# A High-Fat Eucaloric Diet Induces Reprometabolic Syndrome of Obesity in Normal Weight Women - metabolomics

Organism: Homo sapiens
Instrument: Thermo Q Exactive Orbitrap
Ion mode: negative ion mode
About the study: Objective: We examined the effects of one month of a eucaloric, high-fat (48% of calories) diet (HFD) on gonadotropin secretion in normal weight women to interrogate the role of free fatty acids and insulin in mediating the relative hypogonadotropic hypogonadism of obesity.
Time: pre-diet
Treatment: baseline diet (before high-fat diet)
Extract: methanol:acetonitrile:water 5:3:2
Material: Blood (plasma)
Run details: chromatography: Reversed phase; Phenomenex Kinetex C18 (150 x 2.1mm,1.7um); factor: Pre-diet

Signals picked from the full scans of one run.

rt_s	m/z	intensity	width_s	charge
130	297.207	7.6e4	5	-
130	197.097	6.8e4	2	-
130	490.149	3.8e5	7	-
130	413.166	2.5e5	9	-
130	816.577	2.1e5	19	-
130	431.177	1.8e5	4	-
130	353.209	1.6e5	16	-
130	467.252	1.2e5	11	-
130	481.266	1.1e5	9	-
130	506.137	6.7e4	10	-
130	653.359	6.0e4	2	-
130	84.725	5.6e4	3	-
130	864.576	5.6e4	9	-
131	91.020	1.0e5	2	-
131	225.149	9.8e4	3	-
132	91.021	4.1e5	2	-
132	359.084	1.7e5	2	-
132	127.014	5.3e4	3	-
132	297.047	2.6e5	2	-
132	253.181	1.7e5	3	-
132	147.055	8.0e4	4	-
132	409.263	7.0e4	4	-
132	340.204	5.2e4	4	-
132	127.039	4.7e4	3	-
132	257.212	1.2e5	4	-
132	223.134	1.1e5	2	-
132	253.217	8.9e4	11	-
132	343.268	8.2e4	15	-
133	323.223	9.7e4	3	-
133	688.582	7.6e4	3	-
133	257.176	3.2e5	2	-
133	124.058	6.6e4	3	-
134	453.322	2.0e5	3	-
134	255.197	1.8e5	10	-
134	315.254	1.5e5	4	-
134	299.223	1.4e5	3	-
134	378.293	8.9e4	6	-
134	792.547	7.5e4	8	-
134	116.931	7.4e4	3	-
134	545.210	5.5e4	3	-
